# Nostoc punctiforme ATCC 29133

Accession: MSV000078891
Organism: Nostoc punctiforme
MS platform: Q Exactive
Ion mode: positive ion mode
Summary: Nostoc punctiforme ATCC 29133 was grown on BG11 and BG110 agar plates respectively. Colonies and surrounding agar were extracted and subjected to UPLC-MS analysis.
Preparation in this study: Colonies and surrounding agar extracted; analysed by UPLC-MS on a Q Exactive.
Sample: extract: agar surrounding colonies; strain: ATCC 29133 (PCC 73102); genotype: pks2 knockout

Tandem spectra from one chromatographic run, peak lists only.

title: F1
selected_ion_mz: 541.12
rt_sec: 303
mz: [92.0389,137.0457,368.8862,428.8517,429.8522,430.8499,446.8601,447.8623,448.8541,541.1188]
i: [27,13,14,99,58,49,58,30,44,100]

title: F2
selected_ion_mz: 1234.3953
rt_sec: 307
mz: [241.0694,253.0690,271.0797,289.0913,307.1011,308.1040,415.1230,433.1318,451.1441,469.1550]
i: [23,57,30,26,100,15,13,15,19,6]

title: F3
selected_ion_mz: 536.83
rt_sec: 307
mz: [167.0546,299.0604,300.0598,301.0569,359.0259,415.0342,428.8509,446.8649,485.8123,495.7967]
i: [36,100,25,14,13,18,27,37,15,19]

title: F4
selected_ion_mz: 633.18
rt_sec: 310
mz: [97.0283,127.0385,145.0490,326.0736,350.8897,390.0986,398.0949,416.1061,479.1214,558.7637]
i: [19,19,23,100,22,50,9,41,26,10]

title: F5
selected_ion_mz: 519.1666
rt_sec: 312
mz: [92.0466,167.0544,299.0604,344.9743,359.0937,361.1088,362.1120,519.1661]
i: [2,3,10,3,2,100,15,72]

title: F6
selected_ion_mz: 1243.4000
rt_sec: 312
mz: [97.0285,127.0386,145.0490,163.0592,229.0692,241.0679,253.0696,271.0800,289.0895,307.1008]
i: [44,100,84,16,10,12,33,17,18,55]

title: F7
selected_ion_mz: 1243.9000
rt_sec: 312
mz: [92.0389,97.0286,127.0386,145.0490,163.0593,241.0704,253.0699,271.0805,289.0900,307.1004]
i: [8,50,100,84,19,15,34,19,14,48]

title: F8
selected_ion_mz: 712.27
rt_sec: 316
mz: [98.0601,126.0546,138.0544,144.0650,162.0751,168.0649,186.0754,187.0781,276.1065,277.1098]
i: [2,35,31,9,11,33,54,3,100,10]

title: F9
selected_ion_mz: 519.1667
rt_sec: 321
mz: [107.9668,127.0386,167.0548,299.0605,300.0609,361.1086,362.1114,415.0348,438.8407,519.1668]
i: [19,7,39,81,18,100,16,7,7,83]

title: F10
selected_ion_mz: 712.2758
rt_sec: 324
mz: [126.0547,138.0544,144.0647,162.0757,168.0649,169.0682,186.0755,276.1066,277.1087,326.0725]
i: [36,34,7,6,30,4,52,100,5,5]

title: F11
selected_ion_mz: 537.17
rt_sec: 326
mz: [107.9668,167.0553,299.0604,300.0606,368.8853,415.0340,428.8519,446.8620,464.8742,495.7957]
i: [12,28,72,18,12,11,98,100,19,14]

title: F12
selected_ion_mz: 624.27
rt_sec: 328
mz: [196.0824,214.1279,240.1079,241.1123,258.1185,376.1821,420.1707,488.8159,506.8286,580.2795]
i: [10,12,100,14,24,10,9,4,17,11]

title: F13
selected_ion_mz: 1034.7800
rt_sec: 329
mz: [349.0692,993.2996,1003.2847,1003.7865,1004.2798,1004.7814,1011.2598,1011.7642,1012.2704,1012.7679]
i: [8,6,100,99,69,29,42,49,19,17]

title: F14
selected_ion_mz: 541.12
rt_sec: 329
mz: [155.0807,428.8511,429.8536,430.8487,446.8619,447.8599,448.8599,466.8173,476.8102,541.1180]
i: [26,74,44,48,56,33,44,25,10,100]

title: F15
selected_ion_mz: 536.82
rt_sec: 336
mz: [167.0550,299.0606,300.0616,301.0577,415.0353,428.8514,446.8606,467.7996,485.8090,495.7978]
i: [38,100,26,16,20,40,24,14,16,22]

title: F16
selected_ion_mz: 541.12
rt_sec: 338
mz: [92.0461,368.8811,428.8514,429.8499,430.8474,446.8607,447.8602,448.8579,466.8168,541.1183]
i: [13,13,89,47,55,67,30,47,20,100]

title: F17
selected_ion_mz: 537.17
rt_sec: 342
mz: [167.0548,299.0603,300.0617,410.8419,415.0368,428.8515,446.8625,464.8742,485.8115,495.7964]
i: [22,65,22,12,12,100,88,14,14,12]

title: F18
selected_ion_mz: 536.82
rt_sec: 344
mz: [167.0549,239.0933,299.0602,300.0603,301.0565,415.0362,428.8506,446.8618,467.8009,495.7977]
i: [37,11,100,24,12,17,37,30,15,23]

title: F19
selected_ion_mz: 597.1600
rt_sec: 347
mz: [97.0286,107.9668,136.0615,137.0657,232.0818,250.0924,348.0677,379.0807,462.0994,516.8257]
i: [41,5,100,6,5,38,37,5,23,7]

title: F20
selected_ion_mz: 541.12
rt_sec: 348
mz: [152.0567,428.8504,429.8522,430.8492,446.8615,447.8597,448.8610,452.8208,466.8221,541.1180]
i: [8,74,46,57,46,35,40,11,8,100]

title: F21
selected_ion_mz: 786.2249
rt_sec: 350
mz: [326.0400,326.0735,390.0967,416.1067,479.1234,543.6509,569.1565,700.7265,722.6989,786.2285]
i: [15,100,37,48,64,16,70,14,17,53]

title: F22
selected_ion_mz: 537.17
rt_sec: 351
mz: [167.0546,299.0604,300.0612,301.0577,415.0347,428.8513,446.8615,451.8666,464.8729,495.7952]
i: [21,57,18,9,9,100,84,9,25,14]

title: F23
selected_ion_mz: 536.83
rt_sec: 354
mz: [167.0545,299.0605,300.0608,301.0571,359.0275,415.0354,428.8512,446.8617,485.8105,495.7962]
i: [31,100,24,21,15,24,26,19,12,16]

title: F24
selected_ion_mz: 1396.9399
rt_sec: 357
mz: [97.0285,127.0384,145.0488,163.0592,241.0686,253.0686,271.0789,289.0903,307.1014,415.1217]
i: [50,100,68,20,18,50,20,9,72,8]

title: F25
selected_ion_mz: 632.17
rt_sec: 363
mz: [254.0539,326.0745,398.0958,407.0987,479.1210,522.7923,551.1409,560.1473,568.7714,632.1674]
i: [6,100,64,36,15,6,12,6,6,13]

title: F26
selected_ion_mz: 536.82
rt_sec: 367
mz: [167.0555,299.0604,300.0609,301.0572,415.0347,428.8477,446.8627,467.8025,485.8099,495.7964]
i: [33,100,35,17,22,37,37,23,14,19]

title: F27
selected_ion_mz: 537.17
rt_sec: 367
mz: [107.9667,167.0545,299.0600,300.0603,344.9761,415.0372,428.8516,446.8617,464.8714,495.7996]
i: [9,24,65,16,9,12,100,80,17,10]

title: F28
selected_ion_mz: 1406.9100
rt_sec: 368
mz: [326.0723,479.1195,632.1626,785.2144,875.7477,1010.2846,1028.7955,1163.3246,1181.8409,1406.9121]
i: [27,30,41,32,29,28,26,28,31,100]

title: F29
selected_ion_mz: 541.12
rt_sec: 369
mz: [428.8506,429.8502,430.8458,431.8507,446.8591,447.8628,448.8580,452.8263,453.8162,541.1183]
i: [81,44,57,11,51,33,42,10,12,100]

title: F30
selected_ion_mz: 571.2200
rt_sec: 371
mz: [107.9667,170.0804,194.0916,195.0944,340.1508,350.8913,363.1628,468.8416,477.8006,484.7964]
i: [5,13,100,10,4,17,3,4,3,4]

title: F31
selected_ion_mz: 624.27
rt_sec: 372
mz: [196.0818,214.1284,240.1079,241.1103,350.8909,488.8111,506.8273,532.7687,551.7936,580.2808]
i: [9,12,100,12,9,13,20,6,5,18]

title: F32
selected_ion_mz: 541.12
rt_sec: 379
mz: [428.8514,429.8519,430.8495,431.8479,446.8616,447.8593,448.8625,452.8289,466.8160,541.1177]
i: [92,52,55,9,62,35,38,10,23,100]

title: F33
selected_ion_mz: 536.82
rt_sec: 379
mz: [107.9666,167.0548,299.0601,300.0601,301.0593,415.0340,428.8511,446.8643,485.8104,495.7927]
i: [15,33,100,23,15,25,32,24,17,27]

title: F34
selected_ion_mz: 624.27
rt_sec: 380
mz: [240.1081,350.8889,488.8212,505.7922,506.8305,532.7875,542.7684,550.7646,551.7950,566.8110]
i: [100,22,35,29,65,11,13,26,12,11]

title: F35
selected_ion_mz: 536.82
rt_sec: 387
mz: [167.0553,239.0932,299.0600,300.0618,415.0342,428.8499,446.8636,467.7971,485.8110,495.7945]
i: [27,10,100,32,15,28,31,12,11,18]

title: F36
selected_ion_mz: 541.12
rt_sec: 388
mz: [428.8510,429.8514,430.8489,446.8629,447.8605,448.8591,452.8245,466.8181,478.8013,541.1194]
i: [82,47,64,56,39,48,27,31,11,100]

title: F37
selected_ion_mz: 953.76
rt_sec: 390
mz: [145.0492,349.0695,922.2587,922.7590,923.2585,923.7635,930.2452,930.7321,931.2453,931.7593]
i: [5,15,100,72,47,19,36,24,18,5]

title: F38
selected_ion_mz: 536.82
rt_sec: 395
mz: [167.0547,223.0631,299.0602,300.0599,301.0591,415.0359,428.8503,446.8611,485.8107,495.7973]
i: [31,7,100,23,14,10,34,28,14,18]

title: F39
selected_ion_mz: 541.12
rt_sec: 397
mz: [107.9666,428.8531,429.8525,430.8495,446.8612,447.8597,448.8581,452.8254,464.8721,541.1198]
i: [14,73,39,49,69,40,57,27,22,100]

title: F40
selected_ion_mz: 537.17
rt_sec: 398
mz: [107.9669,167.0545,239.0932,299.0604,300.0608,415.0353,428.8510,446.8619,464.8765,495.7949]
i: [11,29,11,62,16,14,100,89,17,11]

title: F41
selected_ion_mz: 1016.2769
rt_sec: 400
mz: [607.6812,610.6404,611.6474,773.6874,853.7191,854.7275,855.2227,935.7502,936.2491,1016.2764]
i: [9,10,9,13,24,30,26,20,11,100]

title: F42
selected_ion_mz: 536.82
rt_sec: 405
mz: [167.0544,299.0601,300.0607,301.0610,359.0274,415.0352,428.8479,446.8607,467.8006,495.7976]
i: [41,100,34,17,16,21,33,30,14,16]

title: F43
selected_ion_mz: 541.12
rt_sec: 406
mz: [428.8504,429.8533,430.8504,446.8622,447.8617,448.8589,452.8281,466.8195,466.8777,541.1166]
i: [70,41,61,58,31,39,12,11,8,100]

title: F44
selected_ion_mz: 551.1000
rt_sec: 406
mz: [90.9772,97.0285,107.9668,227.0651,228.0690,362.8814,380.8976,417.8321,428.8493,506.8205]
i: [6,7,8,100,7,8,7,6,14,29]

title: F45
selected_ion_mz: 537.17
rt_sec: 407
mz: [167.0546,299.0604,300.0621,301.0579,410.8435,428.8512,446.8615,464.8749,485.8112,495.7973]
i: [27,75,26,13,14,100,94,20,13,13]

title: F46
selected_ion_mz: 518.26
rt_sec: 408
mz: [72.0812,91.0575,107.9668,167.0545,197.1277,242.1485,299.0601,344.9757,353.1258,430.8440]
i: [38,10,21,35,17,49,100,24,23,17]

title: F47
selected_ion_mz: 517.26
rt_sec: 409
mz: [72.0814,107.9670,167.0555,242.1483,299.0603,335.1149,353.1265,428.8473,446.8576,452.8272]
i: [37,45,35,58,100,33,62,54,31,36]

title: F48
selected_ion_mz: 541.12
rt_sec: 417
mz: [107.9669,410.8447,428.8532,429.8520,430.8483,446.8603,447.8636,448.8573,452.8239,541.1196]
i: [10,10,64,38,50,41,14,31,13,100]

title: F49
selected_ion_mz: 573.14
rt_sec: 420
mz: [97.0284,112.0506,136.0614,226.0814,232.0827,232.9280,348.0688,350.8903,362.8843,508.8044]
i: [45,57,92,25,9,21,100,11,23,9]

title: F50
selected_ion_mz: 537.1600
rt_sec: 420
mz: [107.9666,167.0547,299.0599,300.0598,301.0573,410.8398,428.8517,446.8610,464.8734,485.8123]
i: [13,32,91,22,12,14,99,100,22,13]

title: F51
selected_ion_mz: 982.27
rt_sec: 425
mz: [69.0339,107.9668,127.0385,145.0496,254.0535,263.0594,326.0741,327.0781,479.1208,494.2922]
i: [6,5,19,7,23,17,100,6,16,5]

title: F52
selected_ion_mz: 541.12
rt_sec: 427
mz: [92.0391,428.8520,429.8518,430.8467,446.8622,447.8630,448.8593,452.8241,466.8171,541.1178]
i: [14,81,41,52,44,34,41,11,27,100]

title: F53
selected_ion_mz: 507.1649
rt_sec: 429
mz: [138.0544,168.0648,186.0751,204.0858,301.0681,428.8525,446.8628,456.8623,466.8415,484.8551]
i: [100,41,28,61,30,68,71,25,44,37]

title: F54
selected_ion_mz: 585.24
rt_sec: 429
mz: [92.0385,107.9670,184.0960,194.0916,195.0952,202.1068,340.1493,377.1826,452.8312,454.8290]
i: [12,3,3,100,5,3,22,3,3,3]

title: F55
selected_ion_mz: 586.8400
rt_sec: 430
mz: [65.9792,92.0462,107.9667,184.0958,194.0917,195.0950,340.1490,341.1519,381.1542,410.7004]
i: [3,7,4,6,100,15,17,4,4,3]

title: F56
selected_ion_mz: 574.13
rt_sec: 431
mz: [97.0285,107.9663,136.0611,149.8812,232.9276,362.8827,380.8952,455.8034,488.8111,506.8178]
i: [11,12,100,10,15,31,14,10,13,16]

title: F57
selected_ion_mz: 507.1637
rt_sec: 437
mz: [126.0543,138.0544,168.0649,186.0750,204.0858,301.0699,428.8518,446.8624,466.8434,484.8553]
i: [25,100,40,35,63,40,57,45,25,25]

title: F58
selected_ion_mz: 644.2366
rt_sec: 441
mz: [74.9537,92.0390,102.9451,285.2682,326.0763,453.1342,560.7726,601.2292,644.2345]
i: [3,12,3,3,5,4,4,5,100]

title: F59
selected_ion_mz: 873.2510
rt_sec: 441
mz: [326.0737,398.0960,479.1214,551.1415,569.1506,651.1447,669.1546,794.2172,794.7233,795.2211]
i: [100,51,32,35,29,19,61,56,60,30]

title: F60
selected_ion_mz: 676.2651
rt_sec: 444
mz: [126.0546,138.0544,162.0754,168.0648,180.0858,186.0753,204.0855,276.1064,277.1096,437.1746]
i: [14,48,75,34,30,48,10,100,13,27]
